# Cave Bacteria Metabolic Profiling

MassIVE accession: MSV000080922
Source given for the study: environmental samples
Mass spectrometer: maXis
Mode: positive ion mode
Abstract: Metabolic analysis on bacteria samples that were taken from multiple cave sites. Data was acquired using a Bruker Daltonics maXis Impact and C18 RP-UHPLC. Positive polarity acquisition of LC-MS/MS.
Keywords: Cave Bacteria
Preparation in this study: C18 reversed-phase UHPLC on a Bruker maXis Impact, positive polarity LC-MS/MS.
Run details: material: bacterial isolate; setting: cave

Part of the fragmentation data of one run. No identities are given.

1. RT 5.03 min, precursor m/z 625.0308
<10% | 287.9461; 289.9415; 331.9524; 351.9573; 393.9687; 413.9761; 415.9714; 455.9862; 457.9818; 475.9921; 477.9867; 478.9883; 541.0059; 558.0143; 559.0171
10-30% | 540.0045; 623.0305
>30% | 622.0280

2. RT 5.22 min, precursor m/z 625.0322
<10% | 269.9360; 289.9424; 290.9261; 331.9525; 351.9597; 393.9686; 413.9753; 415.9713; 455.9849; 457.9819; 475.9919; 477.9877; 478.9875; 541.0076; 558.0141; 559.0141
10-30% | 540.0048
>30% | 622.0281; 623.0300

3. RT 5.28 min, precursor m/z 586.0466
10-30% | 120.0845; 130.0480; 131.0837; 165.0749; 173.0659; 174.0374; 174.1030; 177.0476; 182.0790; 199.0798; 204.0011; 219.0783; 229.0813; 253.0887; 308.1466; 325.1515; 336.6895; 345.1047; 374.6850; 387.0202; 390.1706; 413.9810; 445.5381; 449.9798; 455.9860; 475.9930; 586.0467
>30% | 558.0153

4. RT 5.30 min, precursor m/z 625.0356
<10% | 289.9421; 290.9253; 331.9529; 351.9592; 393.9690; 413.9747; 415.9712; 455.9857; 457.9798; 475.9909; 477.9877; 478.9869; 541.0070; 558.0146
10-30% | 540.0032
>30% | 622.0282; 623.0302

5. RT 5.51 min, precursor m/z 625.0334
<10% | 269.9357; 289.9430; 290.9261; 331.9534; 351.9585; 393.9698; 413.9749; 415.9712; 455.9856; 457.9826; 475.9913; 477.9875; 478.9907; 541.0067; 558.0148; 559.0168
10-30% | 540.0051
>30% | 622.0280; 623.0301

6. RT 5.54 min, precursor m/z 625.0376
<10% | 269.9359; 289.9418; 309.9468; 329.9583; 331.9534; 351.9597; 353.9547; 393.9683; 413.9755; 415.9713; 455.9857; 475.9912; 477.9873; 478.9882; 541.0071; 558.0146; 559.0202
10-30% | 540.0038
>30% | 622.0283; 623.0303

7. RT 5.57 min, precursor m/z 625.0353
<10% | 290.9278; 331.9529; 351.9579; 393.9686; 413.9756; 415.9715; 455.9853; 475.9907; 477.9879; 478.9897; 541.0069; 558.0138; 559.0193
10-30% | 540.0040
>30% | 622.0281; 623.0305

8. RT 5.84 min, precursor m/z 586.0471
10-30% | 135.0943; 141.0640; 147.9162; 174.1370; 186.0919; 221.1071; 270.9858; 273.0972; 281.2377; 284.1888; 299.3166; 301.0764; 312.9947; 331.9492; 341.6790; 345.1748; 393.9736; 395.9570; 413.9736; 475.9920; 476.9897; 494.0026; 495.9971; 558.0847; 559.0093; 568.3934
>30% | 558.0148; 586.0453

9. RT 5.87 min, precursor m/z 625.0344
<10% | 269.9365; 289.9420; 331.9516; 351.9601; 353.9534; 393.9688; 395.9669; 413.9749; 415.9716; 455.9858; 457.9813; 475.9911; 477.9870; 541.0063; 558.0150; 559.0142
10-30% | 540.0041
>30% | 622.0283; 623.0302

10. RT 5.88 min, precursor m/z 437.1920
10-30% | 110.0650; 124.9399; 138.0560; 143.0803; 163.0305; 170.1625; 177.0502; 184.0692; 189.0374; 200.0401; 203.1106; 216.1286; 223.0848; 236.9491; 241.0604; 245.0612; 247.1473; 260.1286; 262.9672; 278.9124; 309.2537; 331.2117; 349.1190; 349.1747; 363.8033; 396.1021; 416.0824
>30% | 437.1919

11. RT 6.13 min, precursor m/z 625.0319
<10% | 289.9415; 331.9520; 351.9570; 393.9689; 413.9749; 415.9706; 455.9858; 475.9919; 477.9885; 478.9862; 541.0075; 558.0150; 559.0190
10-30% | 540.0039
>30% | 622.0280; 623.0307

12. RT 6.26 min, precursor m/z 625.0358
<10% | 269.9357; 289.9424; 311.9439; 331.9526; 351.9589; 353.9562; 393.9714; 413.9754; 415.9693; 455.9863; 457.9824; 475.9924; 477.9869; 478.9904; 541.0075; 558.0157; 559.0192
10-30% | 540.0045; 623.0311
>30% | 622.0285

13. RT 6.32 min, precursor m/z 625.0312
<10% | 125.9904; 245.9366; 269.9354; 289.9422; 329.9570; 331.9529; 333.9496; 351.9577; 393.9685; 413.9753; 415.9710; 455.9848; 457.9801; 475.9922; 477.9881; 478.9919; 541.0071; 558.0139; 559.0188
10-30% | 540.0052
>30% | 622.0280; 623.0298

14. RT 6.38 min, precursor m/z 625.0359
<10% | 269.9354; 287.9487; 289.9428; 331.9524; 351.9576; 373.9624; 393.9695; 413.9756; 415.9710; 455.9869; 457.9844; 475.9918; 477.9867; 478.9872; 541.0083; 558.0165; 559.0167
10-30% | 540.0048
>30% | 622.0284; 623.0307

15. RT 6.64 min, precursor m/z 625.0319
<10% | 245.9375; 269.9364; 289.9412; 290.9273; 329.9565; 331.9532; 351.9583; 373.9624; 393.9696; 413.9759; 415.9717; 455.9862; 457.9791; 475.9928; 477.9879; 478.9902; 541.0070; 542.0065; 558.0152; 559.0172
10-30% | 540.0048
>30% | 622.0286; 623.0306

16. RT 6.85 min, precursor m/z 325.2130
<10% | 145.0559; 151.1198; 164.1111; 170.0745; 197.9988; 199.0884; 201.1551; 221.8587; 225.0648; 233.8973; 242.1884; 251.0911; 251.9076; 261.1333; 302.1123; 305.1603
10-30% | 93.0780; 121.0624; 122.0794; 139.9897; 155.0894; 170.9986; 181.1335; 210.8863; 241.0915; 277.2156; 304.2339
>30% | 325.2126

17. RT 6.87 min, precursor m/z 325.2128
<10% | 81.0695; 93.0742; 113.0610; 115.9602; 145.0511; 163.9430; 175.0827; 185.8752; 189.1277; 189.1639; 190.1323; 199.1051; 205.0757; 205.1213; 213.0538; 215.1771; 223.1277; 224.9783; 229.0002; 242.2007; 248.8974; 267.1451; 285.1818
10-30% | 95.0851; 97.0998; 126.9723; 147.1148
>30% | 325.2127

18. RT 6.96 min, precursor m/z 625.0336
<10% | 247.9329; 269.9355; 287.9472; 289.9424; 331.9531; 333.9478; 351.9576; 353.9553; 393.9699; 413.9763; 415.9713; 455.9851; 456.9923; 457.9837; 475.9927; 477.9882; 541.0076; 558.0136; 559.0128
10-30% | 540.0044
>30% | 622.0284; 623.0314

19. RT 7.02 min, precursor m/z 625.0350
<10% | 125.9931; 289.9427; 290.9286; 331.9527; 333.9487; 351.9577; 393.9687; 413.9749; 415.9708; 455.9854; 475.9920; 477.9871; 478.9902; 541.0078; 558.0147; 559.0179
10-30% | 540.0049
>30% | 622.0276; 623.0300

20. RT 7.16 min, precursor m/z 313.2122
<10% | 122.0596; 151.1124; 159.0076; 162.0980; 171.0350; 177.0901; 201.1219; 225.0718; 239.1387; 243.1545; 285.1080
10-30% | 83.0647; 93.0703; 105.0336; 117.0715; 125.0356; 131.9318; 140.0062; 149.0586; 161.1310; 175.1065; 185.0929; 208.0383; 221.1754; 236.8770; 297.2125; 299.8708
>30% | 313.2124

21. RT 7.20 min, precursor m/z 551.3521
<10% | 130.0481; 156.0885; 158.9725; 164.9039; 195.1117; 199.1051; 218.0724; 218.0940; 222.1193; 223.1693; 267.1127; 273.1696; 277.2059; 300.2770; 301.1408; 316.9282; 325.2126; 327.9642; 329.2145; 337.1144; 340.9558; 391.7469; 400.6648; 405.1815; 505.7531; 535.0843
10-30% | 142.0622
>30% | 551.3516

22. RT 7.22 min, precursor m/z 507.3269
<10% | 82.9470; 97.0763; 142.0593; 158.9600; 171.0641; 184.8793; 198.1107; 204.9961; 216.1112; 228.1048; 242.8725; 269.0394; 276.1047; 281.1813; 297.2330; 300.9146; 301.1446; 309.2819; 321.2015; 328.2307; 342.1535; 388.2337; 391.9515; 410.1057; 420.0924; 421.2339; 480.3848
>30% | 507.3272

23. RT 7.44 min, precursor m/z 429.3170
<10% | 119.0847; 149.1324; 291.1441; 301.8119; 312.1973; 326.3308; 329.2089; 351.0236; 423.2599; 427.2442
10-30% | 116.9878; 133.9302; 173.0948; 178.1391; 189.0868; 189.1333; 245.0710; 273.1402; 289.2039; 301.1393; 311.2920; 319.1485; 325.3335; 335.1633; 338.3513; 373.2016; 393.1962
>30% | 429.3171

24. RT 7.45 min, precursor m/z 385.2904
<10% | 100.9908; 152.0302; 155.0869; 177.0478; 185.0821; 191.0270; 195.9317; 197.9905; 207.0275; 212.0599; 221.1931; 223.1604; 227.1841; 239.0957; 241.0607; 253.2565; 254.0163; 257.1942; 259.9462; 301.1389; 315.3415; 323.1156; 325.2056; 373.2247
10-30% | 97.0626; 328.2348
>30% | 327.2263; 385.2903

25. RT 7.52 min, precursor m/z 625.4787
<10% | 125.9921; 287.9451; 289.9422; 290.9258; 291.9359; 321.2372; 328.2334; 331.9496; 351.9603; 353.9521; 393.9677; 394.9752; 413.9732; 415.9679; 416.9557; 455.9850; 475.9934; 477.9886; 478.9894; 541.0057; 542.0140; 558.0131; 559.0185; 602.0178
10-30% | 327.2284; 540.0053
>30% | 622.0274; 623.0309

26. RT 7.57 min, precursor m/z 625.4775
<10% | 212.9176; 248.9775; 269.9359; 289.9402; 290.9233; 321.2401; 328.2298; 329.9561; 331.9501; 351.9604; 353.9522; 393.9689; 413.9750; 415.9702; 455.9839; 457.9879; 475.9931; 476.9942; 477.9869; 478.9877; 541.0062; 542.0020; 558.0128; 559.0199
10-30% | 327.2288; 540.0051
>30% | 622.0276; 623.0298

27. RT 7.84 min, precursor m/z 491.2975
<10% | 86.1048; 103.0810; 125.0334; 140.0627; 155.0424; 163.1475; 164.9219; 164.9398; 170.0590; 173.0766; 184.8853; 187.0370; 211.0885; 211.1405; 229.0455; 235.0985; 254.8883; 280.9648; 295.2523; 307.1986; 325.0801; 332.1570; 359.1101; 362.1071; 403.8105
10-30% | 327.2268; 449.2387
>30% | 491.2935

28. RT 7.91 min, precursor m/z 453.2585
<10% | 82.9561; 111.0810; 118.0912; 132.0894; 144.0355; 164.9245; 177.1325; 184.8821; 202.1234; 211.1492; 219.9533; 271.1990; 274.1432; 279.0092; 303.1464; 304.2515; 312.1517; 318.9381; 343.0220; 364.9383; 405.2618; 423.2274; 450.8494; 451.2956
10-30% | 168.0351; 180.0305; 317.2470
>30% | 453.2592

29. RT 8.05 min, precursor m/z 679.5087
<10% | 107.0889; 109.1017; 138.1473; 195.0674; 231.8729; 248.2895; 254.1145; 303.2255; 306.2461; 307.2482; 327.2272; 328.2361; 349.1748; 349.2347; 350.2681; 350.9307; 351.1428; 351.3294; 351.9140; 353.2533; 383.0928; 537.4886; 538.4877; 677.4782
10-30% | 305.2429; 349.2704; 352.2523
>30% | 351.2488

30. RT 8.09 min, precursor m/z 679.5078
<10% | 138.9076; 172.0340; 181.9424; 208.2133; 238.1378; 299.2627; 305.3045; 306.2444; 319.1297; 325.1017; 335.2289; 335.2871; 347.0094; 348.2781; 349.2068; 349.2395; 349.2709; 350.2676; 350.7345; 352.1679; 427.1580; 522.2922; 537.4846; 677.4681
10-30% | 305.2436; 352.2523; 353.2624
>30% | 351.2487

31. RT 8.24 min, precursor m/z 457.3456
<10% | 145.0991; 147.9092; 149.1301; 184.9848; 213.0134; 238.0857; 244.8406; 295.1636; 296.1821; 302.9008; 307.2092; 356.2531; 361.1887; 377.7969; 396.1422; 416.3001; 416.3934; 455.1774; 455.3251
10-30% | 170.0590; 234.1273; 251.0818; 277.2257; 279.2582; 301.1769; 347.1983; 371.9395
>30% | 457.3514

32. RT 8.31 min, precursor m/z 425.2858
<10% | 127.9891; 153.0909; 157.0263; 175.0066; 185.1227; 202.1093; 205.0219; 215.1394; 227.2292; 235.2175; 245.0398; 261.1367; 264.2747; 284.1659; 302.7832; 310.2022; 317.2046; 320.1569; 326.1851; 327.1083; 339.1677; 345.3009; 363.9290; 385.1032
10-30% | 139.0717; 213.0192; 272.9564
>30% | 425.2834

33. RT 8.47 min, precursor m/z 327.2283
<10% | 95.0851; 114.0907; 126.9680; 135.1181; 135.9994; 137.0957; 138.1310; 148.1172; 150.1319; 162.8811; 165.1058; 165.1646; 184.8903; 187.1078; 189.1033; 211.1030; 213.1702; 225.1635; 227.1783; 231.1714; 233.1309; 235.8948; 285.2746; 312.2045; 325.2037
10-30% | 107.0828; 281.1616
>30% | 327.2284

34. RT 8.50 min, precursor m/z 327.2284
<10% | 325.2303
10-30% | 91.0583; 93.0666; 97.1018; 109.1080; 115.0609; 119.0826; 122.0597; 125.0646; 135.1407; 156.1011; 162.9089; 171.0481; 195.8678; 197.8899; 206.1333; 207.2078; 210.8835; 223.1457; 230.8661; 235.9069; 258.0525; 261.8985; 269.2548; 279.9895; 281.1948; 309.1808
>30% | 327.2292

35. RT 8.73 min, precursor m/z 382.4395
10-30% | 81.0749; 93.0690; 97.0986; 107.0847; 111.0814; 111.1133; 114.0909; 125.0952; 128.1051; 142.1212; 149.1293; 163.1499; 167.1440; 170.1507; 177.1635; 198.1847; 212.2413; 226.2143; 233.2244; 265.2545; 339.3430
>30% | 121.0978; 135.1174; 214.2511; 303.3034; 321.3119; 338.3407; 382.4389

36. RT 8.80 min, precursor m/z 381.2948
>30% | 91.0548; 95.0900; 100.1137; 109.1015; 113.1392; 114.0927; 121.1011; 128.1031; 135.1194; 140.1143; 163.1490; 164.9958; 165.1644; 180.1797; 186.2222; 188.1585; 189.1851; 195.1755; 213.8669; 214.2540; 215.2629; 223.1336; 235.2416; 254.0351; 282.2740; 338.3419; 339.2256; 381.2987

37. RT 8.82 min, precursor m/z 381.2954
>30% | 95.0861; 97.0625; 98.9872; 99.0802; 107.0847; 117.0673; 122.1056; 127.1112; 135.1159; 149.1314; 156.1481; 199.1275; 205.1212; 206.1046; 206.9673; 212.2400; 214.2523; 215.0867; 217.9384; 221.0540; 230.9233; 245.1546; 247.1130; 254.2506; 303.3010; 321.3149; 363.3213; 381.2929

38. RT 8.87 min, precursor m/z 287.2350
10-30% | 91.0532; 97.1037; 119.0876; 121.0999; 123.1133; 131.0843; 133.0973; 137.1313; 143.0836; 147.1161; 149.1379; 159.1199; 163.1483; 165.1256; 166.1314; 174.1392; 201.1672; 213.1621; 227.1782; 285.2970
>30% | 107.0854; 109.1014; 139.1122; 158.1058; 173.1318; 271.2404; 285.2179; 287.2333

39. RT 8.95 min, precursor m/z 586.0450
<10% | 127.9821; 177.1269; 184.8926; 227.1066; 243.9391; 254.9133; 279.1650; 279.1938; 287.0173; 300.3078; 301.1340; 301.1626; 307.1947; 331.9619; 332.9940; 373.9618; 386.2697; 415.0229; 476.1113; 494.0106; 583.5398
10-30% | 281.1528; 390.8500; 393.9588; 431.9982; 455.9812; 586.0501
>30% | 558.0132

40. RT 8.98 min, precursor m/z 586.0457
<10% | 136.0618; 161.0670; 190.9746; 238.2173; 349.9683; 414.9695; 445.3033
10-30% | 153.0685; 155.1833; 168.0507; 178.1149; 204.9675; 226.9777; 249.1451; 276.1640; 295.2793; 301.1405; 321.2464; 393.9686; 413.9747; 433.9767; 543.2488; 559.0161; 583.4146; 583.5425
>30% | 475.9916; 558.0132; 586.0423

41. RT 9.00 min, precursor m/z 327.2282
<10% | 95.0869; 135.1128; 195.1783; 200.1132; 211.1489; 223.1394; 238.9511; 239.1416; 246.9068; 307.1565
10-30% | 88.0448; 97.1056; 98.9813; 99.0821; 105.0722; 121.1083; 123.1181; 127.1134; 129.0751; 146.0582; 187.0803; 191.1037; 202.0525; 243.8909; 269.2226; 294.1941; 325.2172
>30% | 327.2281

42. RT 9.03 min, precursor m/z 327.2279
<10% | 95.0830; 97.0997; 109.0997; 115.9601; 135.1166; 137.1303; 139.1512; 143.0351; 146.0557; 147.1122; 170.1158; 171.1192; 182.8950; 187.1193; 189.0920; 189.1603; 239.2337; 241.1530; 264.8917; 267.2488; 285.2956; 325.2121
10-30% | 93.0702; 98.9911; 105.0722; 123.1180; 325.3117
>30% | 327.2274

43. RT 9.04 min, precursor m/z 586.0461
<10% | 109.0663; 124.0860; 131.9567; 187.0394; 208.1470; 255.0751; 329.9395; 332.9612; 351.0156; 455.9824; 540.0934
10-30% | 185.8858; 193.1618; 201.0252; 262.9445; 273.0150; 314.9564; 349.9616; 391.9826; 413.9705; 475.9987; 496.0014; 559.0131; 560.0060; 560.0457; 583.5457
>30% | 558.0151; 586.0490

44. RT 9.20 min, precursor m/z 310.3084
<10% | 89.0811; 98.0973; 130.0457; 148.0854; 164.1160; 197.1018; 225.0318; 228.8978; 245.1514; 248.1983; 249.1764; 251.0657; 294.0850
10-30% | 81.0713; 97.0632; 109.1035; 114.0884; 116.1066; 130.9335; 148.0371; 150.0610; 174.9301; 201.1888; 217.1555; 227.1389; 228.2356; 256.2635
>30% | 310.3091

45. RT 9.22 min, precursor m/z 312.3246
<10% | 98.9890; 100.0738; 102.0911; 115.0755; 116.1042; 128.1102; 138.0582; 144.1369; 149.0581; 153.1224; 161.1273; 170.1519; 186.0754; 187.0745; 222.0714; 223.1480; 226.0793; 231.1616; 237.1520; 239.1505; 251.1441; 253.1243; 254.1677; 284.2890; 286.1824; 307.0898
10-30% | 310.3091
>30% | 312.3242

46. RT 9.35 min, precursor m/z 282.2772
>30% | 95.0873; 109.0994; 115.0584; 121.0403; 129.0772; 133.1053; 155.0841; 156.0909; 157.1080; 159.1151; 168.1406; 169.0957; 171.0736; 173.1441; 183.1108; 184.1975; 186.0972; 187.1081; 189.1219; 195.1169; 195.8645; 197.1304; 201.1607; 203.8787; 211.1082; 251.1504; 266.1119; 269.1900

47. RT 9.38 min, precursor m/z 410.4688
<10% | 109.1003; 115.0734; 125.1285; 137.0953; 139.1067; 140.0764; 156.1354; 181.0984; 183.1451; 183.1828; 189.0126; 214.2544; 227.1776; 235.0675; 240.2060; 241.1133; 249.1447; 249.1855; 273.2545; 282.1214; 301.1451; 340.1079; 357.3297; 365.2411; 367.2001; 393.2071
10-30% | 242.2873
>30% | 410.4695

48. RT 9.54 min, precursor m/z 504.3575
<10% | 121.0950; 196.1401; 219.9116; 311.0844; 317.9903; 380.1484; 413.1621; 434.4182; 474.3085
10-30% | 115.0478; 124.0881; 149.0254; 159.0199; 170.0017; 191.1503; 235.0538; 258.3235; 279.2709; 292.1127; 348.1786; 404.2452; 447.3438; 459.2817; 473.2139; 501.3441
>30% | 291.1134; 347.1744; 403.2372

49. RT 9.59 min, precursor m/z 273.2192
10-30% | 83.0863; 91.0588; 93.0702; 95.0500; 95.0834; 105.0679; 109.0656; 111.0756; 121.1048; 129.0704; 135.1126; 138.0997; 145.0652; 149.0958; 158.1138; 159.0800; 163.1081; 165.1284; 171.0808; 171.1170; 173.0945; 181.0824; 187.1453; 228.1794; 231.2252; 271.2049; 271.2638
>30% | 273.2173

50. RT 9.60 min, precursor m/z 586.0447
<10% | 123.9973; 146.9121; 147.0808; 149.0205; 211.0909; 243.9824; 249.9015; 263.1603; 268.9802; 274.9494; 287.1653; 343.2237; 349.9672; 370.2767; 377.0932; 393.9680; 413.9700; 417.3624; 494.0134; 540.3334; 557.9212; 560.0186; 583.3802
10-30% | 455.9889; 475.9954; 559.0134
>30% | 558.0118; 586.0443

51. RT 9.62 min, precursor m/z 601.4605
<10% | 163.0836; 209.1259; 224.1618; 225.1091; 235.1590; 267.1252; 278.1727; 291.2351; 293.1855; 293.2161; 297.2256; 301.1398; 327.1326; 327.2256; 334.9588; 352.2603; 353.2086; 376.1789; 376.3293; 384.1666; 415.3182; 424.3394; 455.9806; 475.6513; 475.9938; 531.3792; 598.5771
>30% | 601.4612
